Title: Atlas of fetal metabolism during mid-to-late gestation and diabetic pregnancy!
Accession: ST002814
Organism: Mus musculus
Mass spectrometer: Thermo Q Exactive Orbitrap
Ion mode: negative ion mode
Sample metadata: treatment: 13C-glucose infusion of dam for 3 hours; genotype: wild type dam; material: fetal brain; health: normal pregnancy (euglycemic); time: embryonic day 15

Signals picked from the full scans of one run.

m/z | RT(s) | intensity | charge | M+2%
328.0444 | 507 | 4.7e4 | - | -
327.0408 | 507 | 4.2e4 | - | -
190.9921 | 507 | 3.9e4 | - | -
147.0105 | 507 | 3.8e4 | - | -
399.0402 | 507 | 3.2e4 | - | -
282.0450 | 507 | 2.3e4 | - | -
129.0020 | 507 | 2.3e4 | - | -
371.0453 | 507 | 2.1e4 | - | -
268.0126 | 507 | 2.0e4 | - | -
312.0067 | 507 | 2.0e4 | - | -
286.0231 | 507 | 1.9e4 | - | -
88.0106 | 507 | 1.7e4 | - | -
637.0559 | 510 | 2.6e5 | 1 | -
613.1375 | 510 | 2.3e5 | 1 | 13
166.0131 | 510 | 2.2e5 | - | -
273.0373 | 510 | 2.1e5 | 1 | 13
304.0371 | 510 | 1.4e5 | 2 | -
253.0491 | 510 | 1.2e5 | - | -
361.0166 | 510 | 1.1e5 | - | -
379.0271 | 510 | 1.1e5 | - | -
189.0503 | 510 | 1.0e5 | - | -
448.0032 | 510 | 8.7e4 | - | -
305.5426 | 510 | 6.5e4 | - | -
212.5063 | 510 | 6.4e4 | - | -
447.9892 | 510 | 4.9e4 | - | -
616.1473 | 510 | 4.5e4 | - | -
305.0407 | 510 | 4.5e4 | - | -
306.0662 | 510 | 2.9e4 | - | -
74.0313 | 510 | 2.8e4 | - | -
339.0559 | 510 | 2.8e4 | - | -
91.0205 | 510 | 2.8e4 | - | -
302.9784 | 510 | 2.7e4 | - | -
207.0498 | 510 | 2.4e4 | - | -
106.5057 | 510 | 2.3e4 | - | -
120.0278 | 513 | 2.5e5 | 1 | 29
429.0306 | 513 | 2.1e5 | - | -
465.9999 | 513 | 2.0e5 | 1 | -
431.0373 | 513 | 1.2e5 | 1 | -
430.0342 | 513 | 1.0e5 | - | -
290.9668 | 513 | 1.0e5 | - | -
73.0280 | 513 | 9.8e4 | - | -
168.9894 | 513 | 8.7e4 | - | -
286.0324 | 513 | 8.6e4 | - | -
183.0300 | 513 | 7.8e4 | - | -
400.0541 | 513 | 7.4e4 | - | -
503.9976 | 513 | 6.2e4 | - | -
373.0280 | 513 | 5.3e4 | - | -
131.0245 | 513 | 4.6e4 | - | -
404.0581 | 513 | 3.9e4 | - | -
151.0418 | 513 | 3.8e4 | - | -
111.0184 | 513 | 3.8e4 | - | -
589.0217 | 513 | 3.6e4 | - | -
171.9993 | 513 | 2.7e4 | - | -
178.0335 | 513 | 2.4e4 | - | -
134.9597 | 513 | 2.2e4 | - | -
164.9536 | 513 | 2.0e4 | - | -
86.0232 | 513 | 1.4e4 | - | -
567.0390 | 516 | 1.5e5 | 1 | -
492.0649 | 516 | 1.1e5 | - | -
182.9546 | 516 | 9.5e4 | - | -
146.0265 | 516 | 8.3e4 | - | -
202.0708 | 516 | 8.2e4 | - | -
464.0462 | 516 | 6.3e4 | - | -
192.0124 | 516 | 4.9e4 | - | -
425.7907 | 516 | 4.1e4 | - | -
158.0807 | 516 | 2.9e4 | - | -
166.0211 | 516 | 2.3e4 | - | -
143.0697 | 516 | 2.2e4 | - | -
134.9868 | 516 | 1.9e4 | - | -
398.1288 | 520 | 1.7e5 | 1 | -
233.0768 | 520 | 1.2e5 | - | -
708.0581 | 520 | 1.1e5 | - | -
323.0765 | 520 | 8.0e4 | - | -
849.0764 | 520 | 7.7e4 | - | -
248.0678 | 520 | 7.6e4 | - | -
247.0643 | 520 | 6.0e4 | - | -
774.1030 | 520 | 3.2e4 | - | -
249.0710 | 520 | 3.0e4 | - | -
78.9388 | 520 | 2.8e4 | - | -
184.9530 | 520 | 2.5e4 | - | -
350.0483 | 520 | 2.3e4 | - | -
186.1126 | 520 | 2.2e4 | - | -
605.1136 | 520 | 1.9e4 | - | -
144.0651 | 520 | 1.7e4 | - | -
166.0648 | 520 | 1.6e4 | - | -
161.9922 | 523 | 2.5e5 | - | -
704.0859 | 523 | 2.3e5 | - | -
563.0669 | 523 | 2.0e5 | - | -
444.0303 | 523 | 2.0e5 | - | -
845.1046 | 523 | 1.8e5 | - | -
141.0074 | 523 | 1.5e5 | - | -
219.9769 | 523 | 1.4e5 | - | -
167.9958 | 523 | 1.4e5 | - | -
340.9962 | 523 | 1.3e5 | - | -
351.0983 | 523 | 1.1e5 | - | -
585.0498 | 523 | 9.5e4 | - | -
295.0801 | 523 | 8.6e4 | - | -
260.0879 | 523 | 8.1e4 | - | -
223.9929 | 523 | 8.0e4 | - | -
180.0030 | 523 | 6.6e4 | - | -
726.0679 | 523 | 6.5e4 | - | -
467.0890 | 523 | 4.9e4 | - | -
317.1454 | 523 | 4.1e4 | - | -
195.9679 | 523 | 4.1e4 | - | -
276.0827 | 523 | 4.1e4 | - | -
184.9870 | 523 | 3.9e4 | - | -
464.0954 | 523 | 3.6e4 | - | -
172.0237 | 523 | 3.3e4 | - | -
464.0042 | 523 | 3.0e4 | - | -
539.1472 | 523 | 3.0e4 | - | -
295.9654 | 523 | 3.0e4 | - | -
254.0524 | 523 | 2.5e4 | - | -
79.9554 | 523 | 2.3e4 | - | -
318.9856 | 523 | 2.2e4 | - | -
236.0766 | 523 | 2.1e4 | - | -
136.9899 | 523 | 1.9e4 | - | -
140.0160 | 526 | 2.3e5 | - | -
190.0343 | 526 | 2.0e5 | - | -
103.0296 | 526 | 1.8e5 | - | -
149.0261 | 526 | 1.4e5 | - | -
140.0028 | 526 | 1.2e5 | - | -
219.0609 | 526 | 1.2e5 | - | -
217.9878 | 526 | 1.1e5 | - | -
303.0937 | 526 | 7.7e4 | - | -
407.1058 | 526 | 7.3e4 | - | -
140.0006 | 526 | 5.7e4 | - | -
201.0505 | 526 | 4.7e4 | - | -
246.0245 | 526 | 4.6e4 | - | -
448.1114 | 526 | 4.6e4 | - | -
184.9666 | 526 | 4.4e4 | - | -
145.0315 | 526 | 4.4e4 | - | -
139.9978 | 526 | 4.2e4 | - | -
144.9661 | 526 | 4.0e4 | - | -
179.9903 | 526 | 3.9e4 | - | -
231.0264 | 526 | 3.1e4 | - | -
74.9923 | 526 | 2.5e4 | - | -
193.0339 | 529 | 2.4e5 | - | -
266.0873 | 529 | 2.0e5 | - | -
347.0385 | 529 | 1.6e5 | - | -
163.0233 | 529 | 1.3e5 | - | -
221.0589 | 529 | 1.1e5 | - | -
161.0075 | 529 | 1.0e5 | - | -
179.9960 | 529 | 6.7e4 | - | -
246.0719 | 529 | 6.1e4 | - | -
274.1399 | 529 | 5.5e4 | - | -
248.0765 | 529 | 5.2e4 | - | -
140.0340 | 529 | 4.5e4 | - | -
144.9931 | 529 | 3.0e4 | - | -
212.0221 | 529 | 2.3e4 | - | -
379.0063 | 532 | 2.0e5 | - | -
259.9697 | 532 | 1.3e5 | - | -
297.9543 | 532 | 1.3e5 | - | -
476.9829 | 532 | 1.1e5 | - | -
400.9881 | 532 | 9.7e4 | - | -
364.0639 | 532 | 9.3e4 | - | -
240.0173 | 532 | 4.4e4 | - | -
230.0294 | 532 | 2.3e4 | - | -
288.9957 | 535 | 2.5e5 | - | -
103.0021 | 535 | 1.7e5 | - | -
283.0230 | 535 | 1.6e5 | - | -
672.9361 | 535 | 1.3e5 | - | -
523.9965 | 535 | 1.3e5 | - | -
287.9940 | 535 | 1.2e5 | - | -
357.9462 | 535 | 1.2e5 | - | -
455.9231 | 535 | 1.1e5 | - | -
284.0073 | 535 | 1.1e5 | - | -
217.0453 | 535 | 8.3e4 | - | -
210.0065 | 535 | 5.3e4 | - | -
326.9875 | 535 | 5.2e4 | - | -
291.0113 | 535 | 5.0e4 | - | -
194.9956 | 535 | 4.3e4 | - | -
291.0037 | 535 | 4.3e4 | - | -
252.0380 | 535 | 4.1e4 | - | -
96.9573 | 538 | 2.3e5 | - | -
140.9158 | 538 | 2.1e5 | - | -
433.9409 | 538 | 2.0e5 | - | -
531.9172 | 538 | 1.9e5 | - | -
96.9643 | 538 | 1.4e5 | - | -
96.9421 | 538 | 1.3e5 | - | -
387.1160 | 538 | 1.1e5 | - | -
182.9348 | 538 | 1.1e5 | - | -
118.9500 | 538 | 1.0e5 | - | -
320.0740 | 538 | 1.0e5 | - | -
395.9990 | 538 | 9.4e4 | - | -
629.8937 | 538 | 7.7e4 | - | -
770.9129 | 538 | 6.9e4 | - | -
253.9966 | 538 | 6.8e4 | - | -
196.8934 | 538 | 5.9e4 | - | -
96.9634 | 538 | 5.7e4 | - | -
96.9549 | 538 | 5.0e4 | - | -
399.0700 | 538 | 4.9e4 | - | -
555.8625 | 538 | 4.7e4 | - | -
489.9914 | 538 | 4.2e4 | - | -
78.9760 | 538 | 3.5e4 | - | -
136.9480 | 538 | 3.3e4 | - | -
139.0054 | 538 | 3.2e4 | - | -
78.9496 | 538 | 2.9e4 | - | -
313.9982 | 538 | 2.5e4 | - | -
313.9553 | 538 | 2.3e4 | - | -
280.0122 | 542 | 2.1e5 | - | -
194.9150 | 542 | 1.7e5 | - | -
195.0174 | 542 | 1.5e5 | - | -
134.0567 | 542 | 1.3e5 | - | -
238.8932 | 542 | 1.3e5 | - | -
220.8825 | 542 | 1.2e5 | - | -
122.9054 | 542 | 9.5e4 | - | -
194.9524 | 542 | 9.3e4 | - | -
182.9549 | 542 | 8.6e4 | - | -
178.9387 | 542 | 7.3e4 | - | -
292.8669 | 542 | 6.7e4 | - | -
262.0016 | 542 | 6.3e4 | - | -
336.8693 | 542 | 5.4e4 | - | -
194.9575 | 542 | 5.2e4 | - | -
651.8765 | 542 | 5.2e4 | - | -
553.8995 | 542 | 5.1e4 | - | -
270.0281 | 542 | 4.7e4 | - | -
136.9605 | 542 | 4.7e4 | - | -
318.8593 | 542 | 4.6e4 | - | -
232.9783 | 542 | 4.3e4 | - | -
145.0603 | 542 | 3.5e4 | - | -
184.9511 | 542 | 3.2e4 | - | -
180.9506 | 542 | 2.9e4 | - | -
285.0179 | 545 | 2.1e5 | 1 | -
133.9986 | 545 | 2.1e5 | - | -
222.0607 | 545 | 1.9e5 | - | -
414.8443 | 545 | 1.9e5 | - | -
360.0080 | 545 | 1.8e5 | - | -
352.8888 | 545 | 1.7e5 | - | -
158.9238 | 545 | 1.6e5 | - | -
454.9744 | 545 | 1.5e5 | 1 | 27
432.8546 | 545 | 1.5e5 | - | -
610.7972 | 545 | 1.5e5 | - | -
488.8755 | 545 | 1.3e5 | - | -
133.0334 | 545 | 1.2e5 | - | -
232.9967 | 545 | 1.2e5 | - | -
135.0609 | 545 | 1.2e5 | - | -
135.9434 | 545 | 1.2e5 | - | -
560.1378 | 545 | 1.1e5 | - | -
133.9736 | 545 | 1.0e5 | - | -
543.0275 | 545 | 9.2e4 | - | -
264.0715 | 545 | 6.0e4 | - | -
397.0779 | 545 | 5.8e4 | - | -
336.9526 | 545 | 5.8e4 | - | -
255.9120 | 545 | 5.5e4 | - | -
284.0213 | 545 | 5.1e4 | - | -
280.0348 | 545 | 4.6e4 | - | -
398.8844 | 545 | 4.4e4 | - | -
641.0045 | 545 | 4.2e4 | - | -
412.8681 | 545 | 4.1e4 | - | -
96.9609 | 545 | 3.5e4 | - | -
782.1412 | 545 | 3.4e4 | - | -
496.8608 | 545 | 3.1e4 | - | -
325.1831 | 545 | 2.7e4 | - | -
105.0178 | 548 | 2.6e5 | - | -
71.0123 | 548 | 2.5e5 | - | -
262.0316 | 548 | 2.4e5 | - | -
363.0180 | 548 | 2.4e5 | - | -
362.0118 | 548 | 2.2e5 | - | -
118.0121 | 548 | 2.1e5 | 1 | -
323.0687 | 548 | 2.1e5 | - | -
236.9015 | 548 | 2.1e5 | - | -
320.0657 | 548 | 1.9e5 | - | -
231.9933 | 548 | 1.9e5 | - | -
194.9731 | 548 | 1.4e5 | - | -
179.0795 | 548 | 1.4e5 | - | -
274.0244 | 548 | 1.4e5 | - | -
137.0235 | 548 | 1.3e5 | - | -
316.9528 | 548 | 1.2e5 | - | -
239.9792 | 548 | 1.2e5 | - | -
182.9877 | 548 | 1.1e5 | - | -
133.0195 | 548 | 1.1e5 | - | -
510.8579 | 548 | 1.0e5 | - | -
263.0350 | 548 | 9.3e4 | - | -
240.9826 | 548 | 9.0e4 | - | -
396.9900 | 548 | 8.8e4 | - | -
324.0721 | 548 | 8.7e4 | - | -
237.9796 | 548 | 8.0e4 | - | -
133.0008 | 548 | 7.9e4 | - | -
72.0156 | 548 | 7.3e4 | - | -
72.9915 | 548 | 6.9e4 | - | -
275.0279 | 548 | 6.6e4 | - | -
359.1184 | 548 | 6.2e4 | - | -
201.0367 | 548 | 6.1e4 | - | -
367.1039 | 548 | 6.0e4 | - | -
394.8447 | 548 | 6.0e4 | - | -
198.9165 | 548 | 5.9e4 | - | -
272.9229 | 548 | 5.8e4 | - | -
292.9739 | 548 | 4.9e4 | - | -
504.0094 | 548 | 4.9e4 | - | -
355.0089 | 548 | 4.9e4 | - | -
137.9389 | 548 | 4.8e4 | - | -
460.9943 | 548 | 4.7e4 | - | -
125.0228 | 548 | 4.6e4 | - | -
362.9948 | 548 | 4.4e4 | - | -
234.0001 | 548 | 4.2e4 | - | -
225.0604 | 548 | 4.0e4 | - | -
292.7932 | 548 | 3.8e4 | - | -
310.0341 | 548 | 3.7e4 | - | -
608.8336 | 548 | 3.6e4 | - | -
330.8782 | 548 | 3.6e4 | - | -
152.9256 | 548 | 3.0e4 | - | -
311.1676 | 548 | 3.0e4 | - | -
382.9935 | 548 | 2.9e4 | - | -
418.9718 | 548 | 2.9e4 | - | -
458.8514 | 548 | 2.8e4 | - | -
269.9768 | 551 | 2.0e5 | - | -
299.0138 | 551 | 1.8e5 | - | -
133.0168 | 551 | 1.7e5 | - | -
389.0151 | 551 | 1.7e5 | - | -
96.9584 | 551 | 1.6e5 | - | -
134.0340 | 551 | 1.6e5 | - | -
133.9753 | 551 | 1.6e5 | - | -
135.0366 | 551 | 1.4e5 | - | -
390.0186 | 551 | 1.4e5 | - | -
96.9432 | 551 | 1.4e5 | - | -
134.0005 | 551 | 1.3e5 | - | -
132.9918 | 551 | 1.3e5 | - | -
134.9782 | 551 | 1.2e5 | - | -
391.0218 | 551 | 1.1e5 | - | -
133.0228 | 551 | 1.1e5 | - | -
394.0658 | 551 | 1.0e5 | - | -
179.0826 | 551 | 1.0e5 | - | -
133.0025 | 551 | 8.2e4 | - | -
182.9955 | 551 | 7.8e4 | - | -
134.0203 | 551 | 7.3e4 | - | -
314.8791 | 551 | 7.2e4 | - | -
312.9761 | 551 | 7.0e4 | - | -
392.0244 | 551 | 6.1e4 | - | -
295.0517 | 551 | 6.0e4 | - | -
268.9734 | 551 | 4.8e4 | - | -
404.0509 | 551 | 4.7e4 | - | -
410.9525 | 551 | 4.5e4 | - | -
115.0156 | 551 | 4.2e4 | - | -
133.9948 | 551 | 4.2e4 | - | -
114.9696 | 551 | 3.8e4 | - | -
135.9808 | 551 | 3.8e4 | - | -
134.0258 | 551 | 3.7e4 | - | -
166.0212 | 551 | 3.3e4 | - | -
182.9763 | 551 | 2.6e4 | - | -
293.0455 | 554 | 2.2e5 | - | -
96.9788 | 554 | 1.5e5 | - | -
308.0563 | 554 | 1.2e5 | - | -
294.0471 | 554 | 1.1e5 | - | -
480.9805 | 554 | 1.1e5 | 1 | -
303.0112 | 554 | 1.0e5 | - | -
336.8858 | 554 | 7.2e4 | - | -
484.9843 | 554 | 6.4e4 | - | -
402.9667 | 554 | 6.2e4 | - | -
296.0553 | 554 | 5.5e4 | - | -
80.9636 | 554 | 5.5e4 | - | -
434.8623 | 554 | 5.1e4 | - | -
454.8366 | 554 | 4.8e4 | - | -
304.0144 | 554 | 4.8e4 | - | -
207.0461 | 554 | 4.7e4 | - | -
417.0191 | 554 | 4.6e4 | - | -
252.9233 | 554 | 4.6e4 | - | -
305.0180 | 554 | 4.5e4 | - | -
252.9719 | 554 | 4.4e4 | - | -
534.8026 | 554 | 4.4e4 | - | -
532.8391 | 554 | 4.1e4 | - | -
502.9504 | 554 | 3.8e4 | - | -
200.9849 | 554 | 3.7e4 | - | -
356.8604 | 554 | 3.7e4 | - | -
314.0789 | 554 | 3.6e4 | - | -
232.9014 | 554 | 3.1e4 | - | -
236.9869 | 554 | 3.0e4 | - | -
380.0212 | 557 | 2.1e5 | - | -
242.0329 | 557 | 2.1e5 | - | -
146.0079 | 557 | 1.6e5 | - | -
319.0424 | 557 | 1.3e5 | - | -
350.0234 | 557 | 1.3e5 | - | -
535.0349 | 557 | 1.1e5 | - | -
351.0270 | 557 | 1.1e5 | - | -
348.0241 | 557 | 9.4e4 | - | -
306.0213 | 557 | 5.7e4 | - | -
206.9354 | 557 | 5.3e4 | - | -
243.9853 | 557 | 4.8e4 | - | -
226.0015 | 557 | 4.7e4 | - | -
426.9121 | 557 | 4.5e4 | - | -
425.0372 | 557 | 4.5e4 | - | -
74.0232 | 557 | 3.7e4 | - | -
422.0245 | 560 | 2.1e5 | - | -
368.9987 | 560 | 1.3e5 | - | -
346.9464 | 560 | 9.4e4 | - | -
182.0114 | 560 | 8.5e4 | - | -
135.0454 | 560 | 7.0e4 | - | -
390.9532 | 560 | 6.6e4 | - | -
328.9358 | 560 | 6.1e4 | - | -
522.0378 | 560 | 4.6e4 | - | -
281.2669 | 560 | 2.6e4 | - | -
289.1145 | 564 | 1.8e5 | - | -
361.0069 | 564 | 1.1e5 | - | -
135.0695 | 564 | 9.1e4 | - | -
285.0293 | 564 | 8.5e4 | - | -
326.9724 | 564 | 8.2e4 | - | -
290.1178 | 564 | 7.4e4 | - | -
207.0923 | 564 | 5.7e4 | - | -
291.1211 | 564 | 5.6e4 | - | -
228.9954 | 564 | 5.2e4 | - | -
184.0001 | 564 | 4.7e4 | - | -
